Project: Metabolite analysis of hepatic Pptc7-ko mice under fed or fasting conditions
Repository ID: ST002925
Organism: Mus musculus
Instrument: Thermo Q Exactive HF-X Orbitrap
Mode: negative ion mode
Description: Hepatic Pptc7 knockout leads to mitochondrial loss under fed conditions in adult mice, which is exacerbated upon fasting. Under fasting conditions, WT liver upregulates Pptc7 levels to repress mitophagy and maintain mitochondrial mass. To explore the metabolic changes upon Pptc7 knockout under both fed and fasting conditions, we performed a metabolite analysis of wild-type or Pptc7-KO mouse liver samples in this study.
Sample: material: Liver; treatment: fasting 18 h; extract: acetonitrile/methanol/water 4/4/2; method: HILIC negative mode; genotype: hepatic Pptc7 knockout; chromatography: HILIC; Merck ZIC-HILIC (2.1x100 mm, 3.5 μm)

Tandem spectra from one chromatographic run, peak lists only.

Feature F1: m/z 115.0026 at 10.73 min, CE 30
115.003; 152
71.049; 30
71.013; 999

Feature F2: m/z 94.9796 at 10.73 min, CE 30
94.980; 418
76.969; 999

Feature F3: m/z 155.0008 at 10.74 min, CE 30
59.013; 999

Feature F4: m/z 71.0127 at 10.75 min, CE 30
71.013; 999
53.002; 13

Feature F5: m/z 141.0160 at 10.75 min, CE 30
59.013; 999

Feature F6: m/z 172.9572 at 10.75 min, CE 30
172.957; 135
154.947; 999

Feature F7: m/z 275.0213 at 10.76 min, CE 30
275.021; 999
159.010; 779
115.003; 181

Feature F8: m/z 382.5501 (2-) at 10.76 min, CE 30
419.045; 127
408.011; 67
357.089; 153
346.056; 68
339.078; 142
315.023; 51
272.957; 60
211.001; 82
174.979; 37
158.925; 80
134.046; 492
96.969; 75
78.958; 999

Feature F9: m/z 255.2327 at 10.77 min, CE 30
255.233; 999
172.957; 12
154.946; 14

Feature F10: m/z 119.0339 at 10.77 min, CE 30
108.281; 296
76.369; 257
72.805; 266
59.013; 999
57.563; 282

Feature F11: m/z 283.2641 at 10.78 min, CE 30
283.264; 999

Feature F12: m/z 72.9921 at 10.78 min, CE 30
73.068; 7
73.028; 393
72.992; 999
72.951; 13

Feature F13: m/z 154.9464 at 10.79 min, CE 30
154.947; 179
59.013; 999

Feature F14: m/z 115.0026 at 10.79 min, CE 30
115.003; 193
71.013; 999

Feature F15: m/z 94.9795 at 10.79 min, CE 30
94.980; 320
76.969; 999

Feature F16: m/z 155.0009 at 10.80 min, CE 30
59.013; 999

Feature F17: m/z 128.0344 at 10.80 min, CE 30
128.034; 999
100.925; 7
84.044; 6
82.029; 18

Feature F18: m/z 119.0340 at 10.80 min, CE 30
102.068; 537
94.029; 999
85.887; 498
82.094; 456
81.929; 460
50.989; 450

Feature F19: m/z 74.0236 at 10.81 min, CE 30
74.066; 7
74.064; 9
74.024; 999
73.982; 17

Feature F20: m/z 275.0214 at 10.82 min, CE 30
275.021; 999
256.869; 40
229.856; 28
159.010; 796
118.931; 43
118.926; 181
117.928; 104
116.927; 568
115.003; 147

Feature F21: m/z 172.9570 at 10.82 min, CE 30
172.957; 133
154.947; 999
111.081; 39

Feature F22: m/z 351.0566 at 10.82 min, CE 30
351.057; 999
291.036; 134
175.024; 921
174.016; 46
157.013; 49
116.927; 33
115.003; 262
113.023; 53
99.008; 29
71.013; 47

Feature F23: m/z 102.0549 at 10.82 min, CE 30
102.055; 999
84.045; 8

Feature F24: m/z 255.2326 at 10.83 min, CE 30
255.233; 999
172.957; 6
126.002; 6
78.958; 12

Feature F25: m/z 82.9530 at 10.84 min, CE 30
82.953; 999
66.958; 36

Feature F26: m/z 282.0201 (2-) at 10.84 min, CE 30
522.041; 93
320.978; 132
300.049; 48
280.022; 229
272.956; 51
259.022; 56
241.011; 999
223.001; 39
211.001; 45
158.924; 59
138.979; 44
111.019; 915
96.969; 360
78.958; 349

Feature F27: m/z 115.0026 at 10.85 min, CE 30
115.003; 183
71.049; 59
71.013; 999

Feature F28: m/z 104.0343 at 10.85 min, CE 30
104.034; 651
74.024; 999
72.008; 767

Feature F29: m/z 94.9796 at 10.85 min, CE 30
94.980; 348
76.969; 999

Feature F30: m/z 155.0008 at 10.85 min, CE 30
59.013; 999

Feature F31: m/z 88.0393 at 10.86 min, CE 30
88.039; 999
71.013; 6

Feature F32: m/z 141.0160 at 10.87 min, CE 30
59.013; 999

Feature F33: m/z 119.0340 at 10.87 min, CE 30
97.914; 255
85.069; 285
72.992; 396
64.096; 274
59.013; 999

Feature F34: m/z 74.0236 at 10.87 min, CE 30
74.066; 6
74.063; 6
74.024; 999
73.982; 15

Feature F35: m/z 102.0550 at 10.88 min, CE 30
102.124; 10
102.121; 9
102.055; 999
101.988; 12

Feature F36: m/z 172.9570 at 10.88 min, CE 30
172.957; 140
154.946; 999

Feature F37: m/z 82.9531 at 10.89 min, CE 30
82.953; 999
66.958; 37

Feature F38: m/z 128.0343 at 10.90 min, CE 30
128.034; 999
82.029; 17
73.958; 6

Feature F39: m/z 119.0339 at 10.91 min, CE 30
110.626; 963
94.029; 950
93.887; 879
89.561; 827
79.956; 999
66.611; 809
66.524; 791
58.613; 723
54.825; 699

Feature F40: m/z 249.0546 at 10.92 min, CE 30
222.044; 999
150.022; 87

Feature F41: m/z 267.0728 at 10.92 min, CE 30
249.055; 95
124.006; 999

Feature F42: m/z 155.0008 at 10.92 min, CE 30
59.013; 999

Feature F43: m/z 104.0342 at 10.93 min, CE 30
104.034; 690
74.024; 999
72.008; 737

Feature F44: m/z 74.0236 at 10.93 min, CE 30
74.066; 6
74.024; 999
73.982; 11

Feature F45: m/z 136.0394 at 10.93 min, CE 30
136.039; 587
118.010; 274
109.941; 420
105.959; 328
101.924; 194
100.036; 222
94.979; 896
80.964; 999
75.008; 484
70.084; 195

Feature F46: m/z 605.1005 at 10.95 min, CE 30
551.806; 143
402.994; 304
384.984; 999
362.005; 205
323.028; 248
300.060; 165
300.041; 424
282.038; 621
272.957; 649
176.935; 262
158.924; 499
130.054; 144
96.969; 275
78.958; 654

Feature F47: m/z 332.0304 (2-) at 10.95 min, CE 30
426.022; 172
408.011; 135
346.055; 491
328.045; 115
230.946; 123
220.028; 241
198.482; 117
166.017; 999
158.924; 220
134.046; 134
124.006; 643
96.969; 148
80.964; 228
78.958; 561

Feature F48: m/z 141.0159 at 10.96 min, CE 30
141.020; 50
59.013; 999

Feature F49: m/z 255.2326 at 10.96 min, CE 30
255.233; 999
175.024; 32
172.957; 6

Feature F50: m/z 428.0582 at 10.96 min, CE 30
368.037; 123
346.055; 999
214.972; 31
211.001; 198
192.990; 61
138.979; 40
134.046; 401
96.969; 186
78.958; 647

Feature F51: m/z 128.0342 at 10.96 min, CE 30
128.034; 999
94.031; 5
84.044; 6
82.029; 17

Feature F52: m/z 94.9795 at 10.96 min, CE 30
94.980; 342
76.969; 999

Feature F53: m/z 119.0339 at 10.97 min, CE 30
84.921; 218
59.013; 999

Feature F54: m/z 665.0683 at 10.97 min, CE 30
426.022; 174
408.011; 72
346.055; 89
328.045; 78
318.005; 274
220.028; 999
202.017; 350
166.017; 324
158.924; 86
134.046; 79
124.006; 83
96.969; 96
80.964; 113
78.958; 138

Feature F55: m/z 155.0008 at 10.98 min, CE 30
59.013; 999

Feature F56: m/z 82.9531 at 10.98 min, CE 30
82.953; 999
66.958; 35

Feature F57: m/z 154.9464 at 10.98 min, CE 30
154.946; 222
59.013; 999

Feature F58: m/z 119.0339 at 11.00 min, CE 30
103.884; 172
94.029; 386
79.967; 194
79.956; 493
77.964; 999
74.107; 204
55.931; 192

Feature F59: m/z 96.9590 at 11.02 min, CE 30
96.959; 999
79.956; 26

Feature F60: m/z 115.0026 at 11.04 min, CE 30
115.003; 175
97.930; 46
71.049; 36
71.013; 999

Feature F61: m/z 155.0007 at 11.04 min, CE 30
59.013; 999

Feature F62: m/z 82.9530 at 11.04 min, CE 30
82.953; 999
66.958; 38

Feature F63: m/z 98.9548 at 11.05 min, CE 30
98.955; 999
81.952; 22

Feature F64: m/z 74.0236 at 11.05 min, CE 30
74.024; 999
74.003; 8
73.982; 5

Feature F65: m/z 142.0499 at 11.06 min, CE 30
142.050; 999
98.060; 9
60.016; 5

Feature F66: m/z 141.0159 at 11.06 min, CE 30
94.972; 31
76.895; 32
59.013; 999

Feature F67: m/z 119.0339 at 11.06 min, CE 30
119.036; 444
85.890; 549
72.035; 451
66.042; 477
59.013; 999

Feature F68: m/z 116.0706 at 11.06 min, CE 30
116.071; 999
89.013; 15
73.028; 16

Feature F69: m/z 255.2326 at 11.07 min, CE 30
255.233; 999
236.900; 24
98.963; 15
98.955; 94
96.959; 171

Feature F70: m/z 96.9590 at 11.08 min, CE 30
96.959; 999
79.956; 23

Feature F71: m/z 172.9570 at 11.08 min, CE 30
172.957; 131
154.946; 999

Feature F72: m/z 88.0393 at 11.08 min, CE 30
88.039; 999
75.015; 6
71.013; 16
60.008; 15
59.013; 150

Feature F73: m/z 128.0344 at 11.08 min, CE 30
128.034; 999
116.929; 6
84.044; 8
82.029; 22
78.962; 5

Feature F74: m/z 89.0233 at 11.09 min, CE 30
89.023; 999
87.008; 17
71.013; 22
60.992; 50
59.013; 12

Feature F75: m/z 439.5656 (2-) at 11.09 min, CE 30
686.142; 169
533.077; 33
419.045; 146
408.011; 79
357.089; 159
346.056; 70
339.078; 134
315.023; 160
272.957; 59
211.001; 65
158.924; 42
134.046; 410
96.969; 46
78.958; 999

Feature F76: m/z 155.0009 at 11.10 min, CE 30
59.013; 999

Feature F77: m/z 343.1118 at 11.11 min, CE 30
182.043; 999
160.061; 226

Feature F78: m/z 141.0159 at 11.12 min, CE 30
141.020; 65
98.060; 41
59.013; 999

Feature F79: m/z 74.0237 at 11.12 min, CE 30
74.024; 999
74.003; 14
73.983; 9

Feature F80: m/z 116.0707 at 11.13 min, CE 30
116.071; 999
75.093; 6
73.028; 15
70.065; 9
62.908; 6

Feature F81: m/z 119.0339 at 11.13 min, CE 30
114.956; 324
80.036; 298
59.013; 999
52.905; 327

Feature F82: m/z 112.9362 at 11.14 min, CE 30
112.936; 999
79.956; 75

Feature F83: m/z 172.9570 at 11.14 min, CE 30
172.957; 140
154.946; 999

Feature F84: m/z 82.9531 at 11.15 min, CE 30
82.953; 999
66.958; 39

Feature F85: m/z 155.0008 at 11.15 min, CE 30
59.013; 999

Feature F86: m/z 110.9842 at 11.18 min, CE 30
110.984; 66
78.958; 999

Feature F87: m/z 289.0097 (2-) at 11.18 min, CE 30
402.995; 856
384.984; 220
323.028; 399
305.018; 222
270.877; 234
256.861; 284
240.866; 347
158.925; 690
116.928; 206
113.023; 790
111.019; 596
85.029; 694
78.958; 999
59.013; 208

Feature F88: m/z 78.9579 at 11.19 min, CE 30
79.005; 7
79.002; 7
78.958; 999
78.918; 7
78.913; 16

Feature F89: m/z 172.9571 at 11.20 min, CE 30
172.957; 136
154.946; 999

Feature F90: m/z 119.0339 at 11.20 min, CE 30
117.094; 749
113.015; 517
89.020; 623
85.936; 628
59.013; 999

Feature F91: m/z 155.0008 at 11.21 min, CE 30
59.013; 999
